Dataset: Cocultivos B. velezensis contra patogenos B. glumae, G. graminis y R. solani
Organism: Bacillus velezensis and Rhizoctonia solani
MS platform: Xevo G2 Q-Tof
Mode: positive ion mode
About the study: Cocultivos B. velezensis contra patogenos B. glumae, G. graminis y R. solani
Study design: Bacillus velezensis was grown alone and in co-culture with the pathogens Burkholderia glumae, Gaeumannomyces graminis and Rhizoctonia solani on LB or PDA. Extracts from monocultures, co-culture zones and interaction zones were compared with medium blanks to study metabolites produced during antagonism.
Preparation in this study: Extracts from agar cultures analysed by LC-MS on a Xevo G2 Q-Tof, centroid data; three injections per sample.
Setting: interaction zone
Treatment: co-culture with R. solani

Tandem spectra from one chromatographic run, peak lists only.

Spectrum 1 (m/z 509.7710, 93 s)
[314.2875,4.9]
[297.2590,3.5]
[210.1526,30.2]
[209.1724,9.0]
[199.0696,5.6]
[198.2253,18.0]
[198.1530,42.1]
[197.1713,6.9]
[182.1581,22.0]
[170.1598,100.0]
[136.0806,16.2]
[128.0769,6.1]
[111.0476,7.0]
[109.0298,3.8]
[100.1156,8.7]
[91.0543,3.6]
[88.1171,5.0]
[84.0489,7.4]

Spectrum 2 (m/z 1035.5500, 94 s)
[1000.5293,20.7]
[964.4799,20.3]
[669.4035,25.7]
[524.3488,20.7]
[507.3244,32.8]
[506.3411,34.4]
[455.3241,34.9]
[410.3087,42.0]
[354.2784,37.0]
[341.2865,35.3]
[330.1132,33.7]
[323.2735,23.1]
[320.1272,22.6]
[299.2746,40.9]
[278.1206,69.1]
[250.1229,20.9]
[198.2267,100.0]
[136.0796,57.0]

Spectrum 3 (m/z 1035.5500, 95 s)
[983.4736,36.8]
[803.4393,23.5]
[636.3750,26.1]
[518.3654,22.4]
[507.3246,36.9]
[506.3345,26.9]
[504.3177,25.1]
[426.1515,23.9]
[410.3018,30.1]
[366.1491,32.0]
[355.2843,30.9]
[354.2768,42.7]
[330.1153,29.2]
[278.1210,31.4]
[258.2477,22.9]
[198.2262,100.0]
[157.0656,26.1]
[136.0812,54.2]

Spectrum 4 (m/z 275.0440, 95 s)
[222.0681,25.3]
[184.0810,37.3]
[168.0870,19.8]
[167.0760,18.8]
[156.0856,100.0]
[154.0699,18.2]
[151.9238,14.0]
[150.0475,22.3]
[139.0594,23.1]
[130.0773,27.5]
[129.1189,13.7]
[129.0730,60.5]
[128.0668,28.2]
[128.0515,14.8]
[116.0551,15.5]
[115.0560,29.6]
[88.0242,41.6]
[84.0467,21.4]

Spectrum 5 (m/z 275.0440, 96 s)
[218.9162,19.0]
[184.0834,85.2]
[168.0870,28.4]
[156.0851,100.0]
[150.9129,25.3]
[133.9119,21.1]
[130.0735,64.8]
[129.0736,86.9]
[128.0652,43.3]
[120.0869,21.1]
[117.0656,25.1]
[116.0552,68.4]
[111.0486,24.6]
[109.0350,26.6]
[91.0557,24.9]
[88.0223,67.1]
[84.0458,40.8]
[80.0513,25.7]

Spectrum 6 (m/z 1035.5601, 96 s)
[1020.5333,21.3]
[1001.5093,27.0]
[939.4637,18.7]
[830.4263,25.6]
[642.3868,22.0]
[569.3570,16.0]
[472.3195,17.2]
[455.3306,23.2]
[428.3209,17.5]
[410.3210,20.0]
[355.2828,17.2]
[299.2707,25.8]
[286.1137,18.4]
[256.1006,17.5]
[223.2103,19.1]
[198.2256,100.0]
[136.0761,18.2]
[120.0613,27.0]

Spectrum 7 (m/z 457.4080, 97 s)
[457.4016,16.1]
[399.3419,14.3]
[398.3300,11.7]
[380.3148,21.5]
[362.3113,11.1]
[217.0918,10.0]
[186.0755,13.7]
[169.0928,29.0]
[158.0846,21.4]
[146.0620,13.7]
[120.0698,13.7]
[116.0756,100.0]
[114.0567,10.2]
[112.0805,15.1]
[107.0877,15.8]
[95.0849,16.0]
[71.0509,11.2]
[70.0680,18.3]

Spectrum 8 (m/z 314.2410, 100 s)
[184.0930,31.2]
[171.1124,20.2]
[135.1227,19.1]
[127.9557,12.1]
[126.9474,11.1]
[123.1199,12.9]
[121.1074,14.4]
[113.0365,56.5]
[110.1087,12.9]
[107.0899,14.5]
[106.0894,10.7]
[106.0541,100.0]
[95.0902,25.5]
[93.0745,49.4]
[91.0572,23.1]
[88.0431,36.3]
[86.0638,14.2]
[67.0571,18.5]

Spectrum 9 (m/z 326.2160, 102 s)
[228.1430,67.1]
[227.8916,30.7]
[210.1343,100.0]
[209.8821,38.2]
[195.1093,48.4]
[194.1078,44.2]
[183.1216,27.2]
[178.0862,24.7]
[168.0885,34.2]
[167.0664,39.4]
[155.0923,34.6]
[154.0689,26.7]
[142.0733,25.1]
[141.0774,36.6]
[132.0896,37.1]
[130.0691,30.0]
[105.0735,60.9]
[91.0588,81.8]

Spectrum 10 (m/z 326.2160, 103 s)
[228.1424,84.6]
[210.8808,27.2]
[210.1321,95.1]
[209.8767,56.3]
[195.1060,31.8]
[193.1053,28.2]
[183.1199,29.2]
[178.0842,30.6]
[168.0625,38.0]
[155.0822,27.8]
[154.0629,44.9]
[132.0861,58.1]
[129.0723,34.1]
[117.0643,27.6]
[114.0587,63.1]
[112.0800,28.4]
[105.0735,34.9]
[91.0569,100.0]

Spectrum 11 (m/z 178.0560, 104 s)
[176.0655,7.7]
[164.0676,8.4]
[151.0899,5.1]
[151.0522,7.3]
[146.0597,4.4]
[132.0475,100.0]
[125.0445,6.3]
[121.0772,4.7]
[114.0353,4.4]
[105.0372,4.9]
[102.0377,4.4]
[98.9890,7.0]
[90.0532,4.1]
[80.0504,6.8]
[79.0612,8.7]
[78.9878,7.1]
[77.0432,35.5]
[68.0543,4.4]

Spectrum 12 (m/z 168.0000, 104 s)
[165.0750,10.0]
[141.0766,10.2]
[136.0244,44.9]
[135.0170,100.0]
[124.0256,8.1]
[115.0623,13.9]
[110.0124,7.5]
[109.0129,36.5]
[108.0105,19.1]
[108.0022,8.8]
[96.9622,27.4]
[96.0849,7.2]
[90.0367,13.3]
[80.0593,6.1]
[80.0477,9.1]
[77.0461,8.9]
[77.0366,8.1]
[69.0358,13.7]

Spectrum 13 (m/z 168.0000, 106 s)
[167.9974,21.4]
[153.0796,4.6]
[139.0589,4.5]
[136.0251,34.4]
[135.0185,100.0]
[134.0614,6.6]
[124.0270,26.8]
[115.0589,10.3]
[109.0133,34.0]
[108.0034,19.7]
[94.0324,4.5]
[92.0524,21.9]
[83.0002,3.6]
[80.0550,5.4]
[80.0461,12.4]
[77.0476,4.1]
[77.0412,13.5]
[68.9792,6.5]

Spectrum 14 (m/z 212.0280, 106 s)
[194.0149,3.4]
[169.9953,3.9]
[168.9989,5.6]
[167.9985,100.0]
[165.9824,21.9]
[137.0300,3.0]
[136.0253,40.5]
[135.0176,63.5]
[124.0258,22.1]
[122.0090,6.0]
[110.0208,6.1]
[109.0149,16.3]
[108.0053,13.1]
[102.0380,4.1]
[92.0528,6.4]

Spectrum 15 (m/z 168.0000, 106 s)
[168.0000,21.5]
[153.0755,16.1]
[139.0575,9.2]
[137.0136,10.0]
[136.0253,37.6]
[135.0184,100.0]
[134.0074,12.9]
[124.0224,13.6]
[110.0646,18.3]
[110.0223,13.3]
[109.0114,46.3]
[108.0058,23.5]
[96.9620,9.4]
[90.0359,8.9]
[80.0521,26.1]
[77.0426,27.4]
[66.0375,11.0]
[65.0423,13.4]

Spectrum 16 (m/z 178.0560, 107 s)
[178.0565,20.3]
[164.0246,10.4]
[152.0734,14.0]
[141.0190,12.1]
[136.0389,10.1]
[134.0137,10.0]
[133.0500,12.1]
[132.0482,100.0]
[116.0629,11.9]
[108.0834,11.7]
[108.0462,11.7]
[107.0646,9.2]
[105.0382,14.4]
[93.0529,13.6]
[78.0478,10.4]
[77.0427,23.6]
[69.0011,10.9]
[65.0403,15.0]

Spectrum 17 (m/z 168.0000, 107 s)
[163.0701,7.3]
[151.0585,6.9]
[141.9903,6.9]
[139.0644,12.9]
[136.0267,45.6]
[135.0158,100.0]
[134.0643,10.2]
[134.0087,14.9]
[127.0598,9.6]
[122.0317,7.6]
[111.0132,13.1]
[109.0134,43.3]
[108.0052,9.8]
[107.0056,6.4]
[103.0592,5.8]
[94.0320,16.2]
[92.0565,11.1]
[91.0416,20.0]

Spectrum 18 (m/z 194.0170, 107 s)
[165.9812,36.4]
[154.0654,6.0]
[152.0645,7.4]
[138.9559,15.6]
[136.0253,11.1]
[122.0257,73.3]
[112.0435,7.1]
[109.0166,5.8]
[108.0088,11.6]
[107.0528,19.0]
[105.0728,10.6]
[102.0403,8.3]
[95.0313,11.0]
[94.0327,100.0]
[81.9902,6.2]
[78.0393,8.7]
[72.9406,5.9]
[66.0359,16.7]

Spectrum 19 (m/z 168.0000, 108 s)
[167.9982,22.5]
[165.0742,8.9]
[154.0931,7.8]
[154.0069,12.9]
[152.0620,6.6]
[135.0171,100.0]
[124.0333,14.4]
[115.0498,14.4]
[110.0190,12.1]
[109.0137,26.5]
[108.0045,14.4]
[106.9955,21.4]
[96.9722,12.1]
[94.0371,9.5]
[90.0386,8.9]
[81.9888,10.2]
[80.0525,14.9]
[77.0380,9.3]

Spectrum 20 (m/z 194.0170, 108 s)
[178.0861,11.0]
[168.9945,11.3]
[167.0905,8.3]
[165.0723,12.0]
[151.0336,8.0]
[140.0571,8.9]
[138.9528,15.3]
[136.0322,8.5]
[134.9990,7.3]
[123.0315,9.7]
[122.0263,76.0]
[106.0313,9.9]
[100.9704,8.4]
[96.0480,12.1]
[94.0332,100.0]
[83.1016,7.5]
[78.0372,8.9]
[66.0374,13.1]

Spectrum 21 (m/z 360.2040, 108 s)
[228.1411,3.6]
[210.1318,7.8]
[129.0716,3.1]
[120.0845,3.6]
[106.0785,5.0]
[105.0737,100.0]
[103.0582,19.1]
[91.0596,4.8]
[79.0574,13.4]
[77.0401,6.6]

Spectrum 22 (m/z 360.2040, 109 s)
[340.9287,3.1]
[257.0894,3.1]
[228.1005,4.9]
[187.0997,4.0]
[172.1241,3.1]
[106.0775,8.1]
[105.0731,100.0]
[103.0579,19.5]
[91.0578,4.7]
[79.0574,8.4]
[77.0421,10.0]

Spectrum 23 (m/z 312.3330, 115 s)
[282.3172,11.4]
[231.9348,6.8]
[229.8845,6.0]
[177.9485,12.0]
[175.9522,10.8]
[174.9630,6.7]
[173.9568,16.1]
[159.9361,5.4]
[157.9439,11.5]
[155.9452,26.0]
[131.9447,6.4]
[130.0591,4.7]
[122.0272,100.0]
[100.0414,4.9]
[97.0690,6.2]
[95.0840,5.3]
[94.0322,61.7]
[74.0631,5.3]

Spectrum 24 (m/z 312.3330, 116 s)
[229.9530,9.7]
[229.9340,4.0]
[212.0745,4.9]
[185.9578,5.3]
[177.9492,3.7]
[175.9552,18.8]
[173.9574,19.7]
[159.9420,4.0]
[157.9435,5.8]
[155.9470,27.9]
[142.0969,4.0]
[123.0334,3.7]
[122.0672,4.7]
[122.0277,100.0]
[112.0471,7.1]
[98.0299,5.3]
[94.0328,55.6]
[66.0360,5.5]

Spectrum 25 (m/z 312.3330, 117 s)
[231.9444,5.0]
[229.9412,3.5]
[185.9581,3.7]
[182.0522,3.7]
[177.9548,6.1]
[176.9573,3.7]
[175.9571,10.6]
[173.9576,11.1]
[159.9514,4.0]
[158.9470,3.1]
[157.9412,18.5]
[155.9485,21.3]
[124.0782,5.0]
[123.0287,4.5]
[122.0271,100.0]
[112.0405,5.0]
[95.0478,4.7]
[94.0322,45.7]

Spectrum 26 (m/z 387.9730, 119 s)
[298.9838,22.5]
[254.9918,100.0]
[228.0013,39.6]
[226.9954,70.4]
[225.9882,15.9]
[224.9802,33.3]
[221.9539,20.2]
[216.0021,13.2]
[212.0081,72.9]
[211.0008,30.9]
[209.9917,28.3]
[208.9839,18.7]
[159.9858,13.9]
[149.9668,64.4]
[133.9717,15.1]
[131.9594,28.0]
[130.0682,21.4]
[117.0609,34.7]

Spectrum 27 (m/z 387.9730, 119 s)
[298.9814,33.7]
[255.9951,19.3]
[254.9919,100.0]
[243.9934,24.1]
[228.0035,34.0]
[226.9968,65.1]
[224.9785,30.5]
[216.0007,22.3]
[212.0066,73.2]
[210.9999,43.9]
[209.9911,30.6]
[200.0075,18.6]
[159.9885,28.9]
[150.9762,18.3]
[149.9681,74.3]
[131.9588,29.8]
[130.0712,18.2]
[117.0608,42.2]

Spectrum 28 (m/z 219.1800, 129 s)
[203.1498,100.0]
[188.1225,28.5]
[161.1361,31.3]
[145.1137,32.2]
[133.1489,23.3]
[133.1065,45.2]
[131.0905,39.3]
[128.0695,24.6]
[121.1051,61.0]
[120.9567,30.1]
[119.0871,43.5]
[117.0774,35.1]
[115.0574,30.6]
[105.0738,93.4]
[93.0730,24.7]
[92.0604,49.0]
[91.0569,89.4]
[79.0580,36.7]

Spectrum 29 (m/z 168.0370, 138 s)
[122.0272,38.9]
[96.9641,3.4]
[95.0346,5.8]
[94.0324,100.0]
[78.0369,8.2]
[66.0367,18.7]

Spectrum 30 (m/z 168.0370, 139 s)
[122.0277,35.6]
[96.9639,3.1]
[95.0348,7.0]
[94.0320,100.0]
[78.0378,5.4]
[66.0368,28.7]

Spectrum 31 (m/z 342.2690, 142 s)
[278.2559,6.7]
[121.1061,9.6]
[120.0699,76.0]
[109.1049,8.9]
[107.0884,12.9]
[106.0524,5.4]
[102.0588,100.0]
[95.0883,21.5]
[93.0747,12.0]
[91.0561,7.2]
[84.0479,7.9]
[83.0907,8.2]
[81.0720,18.4]
[79.0590,6.6]
[77.0405,5.2]
[74.0631,44.9]
[73.0699,4.9]
[67.0586,5.6]

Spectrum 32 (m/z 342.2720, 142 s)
[271.0933,15.6]
[220.8648,10.2]
[171.0219,9.5]
[156.0873,10.6]
[154.0684,18.1]
[133.0705,10.4]
[120.0680,100.0]
[106.0542,9.6]
[102.0592,71.2]
[95.0898,42.4]
[93.0754,17.5]
[84.0495,11.6]
[83.0894,14.2]
[81.0732,13.2]
[77.0417,10.2]
[74.0656,60.7]
[67.0587,9.6]
[56.0534,17.4]

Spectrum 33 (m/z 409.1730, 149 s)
[409.1740,100.0]
[378.9057,7.4]
[289.1249,6.7]
[288.8522,15.1]
[282.8121,5.3]
[279.1898,5.4]
[222.1351,6.4]
[191.1256,9.4]
[166.0147,5.7]
[162.1264,14.9]
[162.0638,17.7]
[148.1274,5.3]
[147.0455,6.2]
[142.0815,5.9]
[136.0798,16.4]
[91.0605,10.3]
[85.0761,7.2]
[81.0743,4.9]

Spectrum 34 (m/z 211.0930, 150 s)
[194.1047,6.1]
[194.0853,11.3]
[193.0826,56.3]
[192.0719,24.1]
[170.0849,8.3]
[169.0800,100.0]
[168.0724,35.7]
[167.0653,23.6]
[166.0659,25.5]
[142.0686,15.5]
[141.0616,7.4]
[140.0529,47.3]
[139.0580,7.7]
[121.0782,6.4]
[116.0531,4.0]
[115.0573,42.3]
[107.0644,4.5]
[96.9587,6.6]

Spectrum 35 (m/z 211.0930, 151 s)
[211.0908,5.5]
[194.0784,13.7]
[193.0802,45.1]
[192.0731,30.1]
[169.0805,100.0]
[168.0741,7.3]
[167.0657,21.1]
[165.0815,5.6]
[165.0500,7.7]
[141.0589,5.9]
[140.0559,42.2]
[115.0581,30.7]
[108.0729,4.8]
[102.0156,6.9]
[96.9658,8.0]
[95.0151,5.1]
[82.9819,5.4]
[77.0438,4.5]

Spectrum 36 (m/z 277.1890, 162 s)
[236.1790,11.8]
[235.1752,64.1]
[219.1420,15.0]
[201.0565,9.6]
[198.9404,11.9]
[179.1115,100.0]
[168.0878,13.3]
[159.1234,8.4]
[151.9134,10.3]
[150.9189,17.0]
[149.9135,42.9]
[138.9701,7.9]
[133.9173,62.2]
[132.9071,39.2]
[128.0654,8.3]
[107.0537,12.2]
[105.0720,9.1]
[95.0482,12.2]

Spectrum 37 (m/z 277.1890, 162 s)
[236.1767,5.8]
[235.1757,74.2]
[219.1461,10.1]
[217.1692,11.7]
[180.1100,9.2]
[179.1123,100.0]
[167.9223,10.3]
[163.0784,10.8]
[150.9183,9.0]
[149.9116,26.4]
[133.9165,20.4]
[132.9093,20.8]
[131.0898,7.4]
[129.0730,11.4]
[123.0472,7.7]
[119.0430,5.6]
[107.0535,7.8]
[105.0730,5.9]

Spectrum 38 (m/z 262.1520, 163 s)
[262.1508,30.2]
[248.1262,3.4]
[247.1240,32.8]
[246.1191,100.0]
[232.1013,12.0]
[205.0788,4.7]
[203.1366,16.5]
[202.1262,5.2]
[188.1112,4.7]
[187.1018,14.0]
[186.0960,14.5]
[173.0884,3.3]
[172.0834,3.1]
[146.0984,4.6]
[145.0939,4.6]

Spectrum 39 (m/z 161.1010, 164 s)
[161.1009,10.0]
[146.0776,43.3]
[145.0675,50.4]
[132.0591,10.6]
[131.0529,100.0]
[128.0656,32.3]
[127.0593,33.8]
[121.0696,34.4]
[117.0736,32.9]
[116.0685,8.6]
[115.0580,40.0]
[107.0509,10.2]
[105.0727,44.2]
[103.0581,45.1]
[102.0495,14.5]
[91.0572,46.3]
[79.0572,14.8]
[77.0417,44.8]

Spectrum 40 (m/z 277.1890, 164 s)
[236.1803,9.8]
[235.1749,89.8]
[219.1457,9.2]
[217.1623,10.7]
[201.0514,3.2]
[180.1150,7.5]
[179.1116,100.0]
[167.9240,3.9]
[163.0829,4.0]
[159.0829,4.8]
[133.9159,9.8]
[132.9075,4.3]
[131.0916,4.4]
[129.0750,3.7]
[123.0478,5.6]
[115.0568,5.5]

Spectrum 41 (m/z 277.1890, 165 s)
[236.1806,10.8]
[235.1755,100.0]
[219.1458,15.2]
[217.1650,12.3]
[180.1134,10.9]
[179.1116,92.0]
[173.1008,4.9]
[163.0820,6.9]
[161.0975,5.5]
[150.9179,4.8]
[149.9099,4.0]
[142.0801,4.1]
[133.9155,8.7]
[132.9077,6.9]
[131.0906,8.5]
[123.0476,13.9]
[107.0523,4.3]
[91.0574,10.2]

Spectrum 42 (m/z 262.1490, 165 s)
[262.1508,30.0]
[248.1258,3.6]
[247.1242,34.4]
[246.1193,100.0]
[232.1023,15.2]
[206.0860,6.0]
[203.1357,16.2]
[202.1274,4.8]
[188.1095,4.6]
[187.1046,16.0]
[186.0958,13.4]
[146.1000,5.2]

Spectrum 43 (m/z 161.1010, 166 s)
[147.0834,5.0]
[146.0768,40.1]
[145.0694,55.6]
[132.0573,12.9]
[131.0524,100.0]
[129.0696,5.4]
[128.0660,43.8]
[127.0583,39.2]
[121.0690,52.1]
[117.0744,32.7]
[116.0677,9.2]
[115.0570,35.7]
[106.0765,5.6]
[105.0736,47.4]
[103.0574,45.6]
[91.0574,51.0]
[79.0556,9.1]
[77.0412,37.3]

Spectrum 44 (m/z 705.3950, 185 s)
[705.3934,100.0]
[645.1042,1.8]
[611.6490,2.2]
[589.6962,1.8]
[535.4755,1.9]
[464.2676,1.8]
[391.1998,5.9]
[359.1626,2.8]
[341.0689,2.4]
[331.1726,2.5]
[197.1355,2.5]
[186.0924,2.5]
[183.1253,2.3]
[179.0713,3.2]
[175.0886,3.1]
[136.0749,2.0]
[135.1212,1.8]
[86.0992,3.0]

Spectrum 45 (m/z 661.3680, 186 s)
[661.3704,100.0]
[643.6370,1.5]
[464.2404,2.1]
[435.2369,1.3]
[386.2592,1.5]
[368.8271,1.6]
[336.2610,1.4]
[286.1495,1.5]
[275.1274,1.5]
[230.1125,1.9]
[200.1027,2.4]
[188.0385,2.4]
[184.1162,2.1]
[172.1205,2.1]
[157.1083,1.9]
[156.0910,1.3]
[154.0951,1.6]
[149.0642,1.5]

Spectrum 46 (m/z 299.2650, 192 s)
[280.8997,19.3]
[203.0875,11.2]
[185.1517,7.2]
[140.0664,7.0]
[139.0479,7.8]
[138.0622,7.6]
[132.9624,16.3]
[130.0747,8.5]
[128.0608,22.9]
[123.0894,23.7]
[97.0688,20.3]
[95.0903,39.4]
[91.0573,100.0]
[89.0574,11.9]
[88.0820,14.8]
[80.0652,6.1]
[79.0591,11.0]
[71.0893,18.2]

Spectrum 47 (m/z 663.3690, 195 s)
[663.3694,100.0]
[501.3113,1.8]
[421.1471,0.6]
[155.0744,0.7]

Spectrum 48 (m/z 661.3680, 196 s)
[661.3694,100.0]
[650.6713,0.6]
[557.3076,0.5]
[501.3159,2.0]
[448.1046,0.5]
[446.8742,0.6]
[435.2281,0.6]
[419.2630,0.6]
[419.2333,0.7]
[391.2048,0.9]
[331.1805,1.3]
[303.1443,0.5]
[243.1264,0.9]
[199.0991,0.8]
[183.1006,0.8]
[111.0428,1.2]

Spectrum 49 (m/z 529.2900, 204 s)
[529.2902,100.0]
[376.0729,6.0]
[347.8062,5.1]
[326.1870,4.5]
[304.1136,5.9]
[285.1067,8.3]
[200.1057,5.1]
[184.1011,21.3]
[171.0692,5.6]
[169.1034,6.9]
[158.1608,4.7]
[144.0719,4.7]
[122.0137,6.4]
[118.0903,4.9]
[107.0777,22.0]
[106.0709,7.3]
[103.0415,5.1]
[80.0521,4.9]

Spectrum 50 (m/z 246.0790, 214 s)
[194.1047,5.8]
[191.0018,7.0]
[167.9233,17.0]
[165.1029,10.2]
[150.9099,11.3]
[149.9092,100.0]
[142.0638,6.5]
[138.9573,12.5]
[133.1006,6.3]
[132.9083,62.1]
[125.0950,12.5]
[124.0895,20.1]
[120.9567,8.3]
[120.0813,6.8]
[115.0568,6.3]
[83.0658,7.7]
[78.9870,6.3]
[66.0352,8.5]

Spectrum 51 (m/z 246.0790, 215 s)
[209.9949,10.1]
[203.0935,6.4]
[183.1111,7.5]
[174.0602,10.9]
[173.0384,8.8]
[168.9331,7.5]
[168.0307,6.4]
[167.9234,75.0]
[150.9231,19.8]
[149.9131,98.5]
[138.9624,15.2]
[132.9094,100.0]
[132.8983,31.0]
[132.0715,6.8]
[124.0912,52.4]
[94.0303,6.6]
[78.9898,11.8]
[66.0386,7.1]

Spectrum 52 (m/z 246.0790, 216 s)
[226.0469,11.0]
[187.0932,12.2]
[185.9339,10.3]
[167.9296,17.9]
[167.9091,24.3]
[159.0856,7.1]
[154.0790,8.3]
[150.9153,46.1]
[149.9120,100.0]
[148.0133,11.0]
[147.9147,16.7]
[132.9086,82.8]
[124.0913,13.8]
[122.0330,13.8]
[120.0823,12.2]
[112.0240,12.2]
[84.9665,12.4]
[75.0252,7.1]

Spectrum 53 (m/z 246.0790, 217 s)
[220.0761,9.8]
[219.1128,6.3]
[218.0780,14.6]
[209.9902,11.1]
[207.8894,5.7]
[168.9288,7.1]
[167.9225,27.2]
[150.9223,15.5]
[149.9108,100.0]
[147.9210,10.0]
[132.9085,32.0]
[124.0939,20.5]
[121.1087,5.7]
[107.0599,6.3]
[94.0325,5.6]
[91.0586,9.2]
[78.9859,24.5]
[78.0345,20.9]

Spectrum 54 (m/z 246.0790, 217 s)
[167.9246,28.7]
[167.0630,10.3]
[165.9207,10.9]
[162.9396,8.2]
[160.0815,7.6]
[150.9189,15.7]
[149.9099,100.0]
[148.0911,20.1]
[144.0868,10.9]
[138.9667,22.4]
[133.1061,6.9]
[133.0166,8.6]
[132.9053,45.5]
[130.9192,11.1]
[124.0916,40.1]
[120.9531,23.5]
[116.0632,7.1]
[107.0637,7.3]

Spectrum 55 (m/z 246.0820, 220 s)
[244.1016,20.2]
[209.9917,9.4]
[167.9250,41.5]
[150.9156,10.8]
[149.9468,6.8]
[149.9116,100.0]
[143.0677,7.4]
[140.0546,9.8]
[138.9663,15.6]
[132.9060,62.6]
[125.1014,6.8]
[124.0899,19.8]
[120.9491,6.2]
[115.0561,9.8]
[94.0326,9.4]
[91.0582,12.2]
[85.1101,6.8]
[78.9900,12.8]

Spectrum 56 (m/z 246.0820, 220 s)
[189.0594,8.5]
[186.1335,14.2]
[167.9262,23.4]
[167.9112,9.1]
[165.1251,6.2]
[165.1137,6.2]
[150.9166,8.5]
[149.9108,100.0]
[148.0929,9.6]
[147.9113,13.8]
[140.0532,9.8]
[138.9713,13.4]
[137.9502,11.0]
[132.9079,64.1]
[130.9149,10.6]
[124.0908,18.5]
[120.9595,26.1]
[107.0622,10.8]

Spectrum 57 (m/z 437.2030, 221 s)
[437.2018,100.0]
[428.9388,4.3]
[391.9823,5.6]
[373.3137,6.4]
[335.2287,8.3]
[239.0164,3.4]
[230.1233,10.5]
[210.1921,5.3]
[209.0877,5.3]
[195.1067,26.5]
[183.1180,3.5]
[178.0823,3.7]
[167.0317,6.8]
[163.1142,5.5]
[154.0930,3.8]
[105.0777,5.1]
[91.0561,5.1]
[81.0721,4.4]

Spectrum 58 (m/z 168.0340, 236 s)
[153.0698,5.5]
[152.0654,4.7]
[139.0422,3.8]
[128.0687,3.7]
[127.0606,4.2]
[122.0266,40.0]
[96.9620,6.6]
[95.0330,4.9]
[94.0323,100.0]
[78.0372,3.5]
[66.0380,25.2]

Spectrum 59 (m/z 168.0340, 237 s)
[122.0296,26.6]
[112.0380,7.8]
[95.0364,9.9]
[95.0165,4.8]
[94.0316,100.0]
[72.9396,7.2]
[67.0408,4.3]
[66.0360,13.0]

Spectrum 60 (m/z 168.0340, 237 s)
[153.0696,4.1]
[152.0670,4.1]
[128.0694,6.3]
[122.0273,44.2]
[105.0774,3.3]
[97.9672,5.1]
[96.9671,6.6]
[95.0347,7.1]
[95.0205,4.3]
[94.0316,100.0]
[94.0188,17.5]
[78.0377,11.1]
[72.9431,3.0]
[66.0373,17.1]

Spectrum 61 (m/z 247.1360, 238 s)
[191.0858,9.7]
[190.9346,8.9]
[167.9217,50.9]
[159.1053,10.3]
[150.9179,53.6]
[149.9127,100.0]
[147.9143,9.3]
[133.9105,9.7]
[132.9113,33.9]
[132.8980,11.7]
[131.0770,8.9]
[130.9110,8.5]
[130.0726,10.1]
[128.0548,8.5]
[124.0875,22.1]
[120.9761,9.7]
[119.0928,14.2]
[107.0670,9.9]

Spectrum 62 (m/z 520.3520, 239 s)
[184.0774,100.0]
[166.0654,3.9]
[125.0014,18.4]
[105.1145,4.6]
[104.1097,53.5]
[86.1008,31.2]
[83.0884,3.3]
[71.0760,3.4]
[60.0846,4.1]

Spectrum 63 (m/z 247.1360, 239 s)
[218.1061,6.1]
[211.9894,5.5]
[203.1723,19.0]
[190.9419,5.7]
[176.0622,7.8]
[168.9268,9.9]
[167.9160,47.2]
[150.9203,41.9]
[149.9100,100.0]
[146.0721,5.7]
[138.9699,5.9]
[132.9527,5.3]
[132.9093,69.6]
[131.0603,5.5]
[130.9138,23.1]
[130.0719,20.9]
[124.0890,25.4]
[94.0277,8.5]

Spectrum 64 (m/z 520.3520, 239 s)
[184.0779,100.0]
[166.0673,4.4]
[125.0039,28.8]
[120.0797,5.1]
[104.1108,48.2]
[98.9838,4.6]
[95.0911,3.2]
[86.0987,41.6]
[71.0770,3.8]

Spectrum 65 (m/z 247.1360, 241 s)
[185.9365,8.6]
[168.9299,44.4]
[167.9232,54.0]
[158.0772,17.1]
[151.9162,9.0]
[150.9204,19.3]
[150.9092,8.8]
[149.9111,92.7]
[147.9111,9.0]
[144.0933,6.3]
[139.9830,9.0]
[132.9079,100.0]
[130.9196,6.7]
[130.0695,34.9]
[124.0903,20.7]
[118.0697,12.8]
[107.0657,14.2]
[91.0588,14.2]

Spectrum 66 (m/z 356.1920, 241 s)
[256.1455,19.7]
[228.1460,46.0]
[210.1304,76.4]
[195.1031,23.6]
[193.1052,22.8]
[183.1214,40.5]
[168.0905,30.0]
[155.0924,36.5]
[141.0764,30.4]
[132.0853,61.2]
[130.0685,20.9]
[129.0725,40.5]
[128.0657,17.7]
[105.0719,63.4]
[95.0885,26.5]
[93.0735,17.5]
[91.0579,100.0]
[81.0704,19.5]

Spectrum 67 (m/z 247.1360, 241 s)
[212.9948,10.4]
[211.9913,5.9]
[209.0464,7.1]
[202.1645,10.0]
[192.1011,6.5]
[167.9197,15.3]
[150.9274,12.4]
[149.9118,98.0]
[138.9686,13.5]
[132.9069,100.0]
[131.0970,6.7]
[130.0697,27.2]
[124.0889,12.9]
[122.0224,20.0]
[120.9574,9.2]
[118.0708,9.2]
[104.9533,6.0]
[94.0336,18.8]

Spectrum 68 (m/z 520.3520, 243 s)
[502.3408,3.3]
[256.8616,3.1]
[185.0861,8.0]
[184.0787,100.0]
[166.0645,7.1]
[125.0051,24.6]
[104.1112,41.7]
[98.9881,3.1]
[91.0551,3.3]
[86.1004,31.6]

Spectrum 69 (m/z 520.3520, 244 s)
[337.2803,3.6]
[185.0816,3.4]
[184.0785,100.0]
[166.0716,3.5]
[125.0032,18.8]
[105.1135,4.8]
[104.1107,42.1]
[98.9865,3.5]
[86.1006,11.7]
[69.0716,4.1]

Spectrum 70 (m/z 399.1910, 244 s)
[336.8830,8.8]
[335.2200,6.4]
[328.1590,5.3]
[317.2159,5.1]
[297.3010,17.7]
[296.3026,100.0]
[255.2543,11.8]
[239.2431,8.9]
[224.0745,5.7]
[213.0830,9.9]
[196.0044,5.4]
[195.1062,8.1]
[167.0848,8.0]
[145.1005,34.7]
[130.0801,4.6]
[128.0668,8.4]
[123.1194,6.4]
[108.9871,5.9]

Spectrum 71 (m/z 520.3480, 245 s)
[185.0724,4.6]
[184.0788,100.0]
[181.1083,4.1]
[167.0734,3.5]
[166.0744,3.2]
[125.0043,24.1]
[116.0616,3.3]
[104.1113,43.6]
[86.1008,11.3]
[60.0857,3.2]

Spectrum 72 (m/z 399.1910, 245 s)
[297.3051,10.5]
[296.3010,100.0]
[284.2250,4.7]
[261.2251,4.6]
[253.8622,23.9]
[247.1475,7.0]
[218.8941,7.4]
[212.1173,4.7]
[195.1053,17.3]
[178.0939,4.9]
[171.0835,4.4]
[131.0531,7.5]
[129.0762,6.5]
[123.0327,5.9]
[106.0600,5.5]
[95.0894,4.4]
[82.0639,5.1]
[79.0531,6.7]

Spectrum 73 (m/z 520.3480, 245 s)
[502.3378,7.2]
[478.2495,5.0]
[308.1446,3.9]
[279.8734,5.0]
[249.1902,3.0]
[185.0766,5.7]
[184.0765,100.0]
[147.1092,4.5]
[141.0761,3.6]
[125.0039,39.0]
[117.0660,4.8]
[104.1088,33.7]
[98.9876,4.0]
[86.0992,34.6]

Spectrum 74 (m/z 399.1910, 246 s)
[318.8772,15.1]
[298.3115,16.4]
[297.3032,48.5]
[296.3006,100.0]
[253.1907,6.9]
[211.1820,6.5]
[191.1204,8.4]
[168.0393,11.8]
[131.0908,9.7]
[127.1281,10.5]
[108.0878,12.8]
[105.0691,12.4]
[102.0584,9.7]
[96.0838,6.7]
[95.0900,14.7]
[85.1053,11.1]
[83.0833,7.4]
[61.0510,6.9]
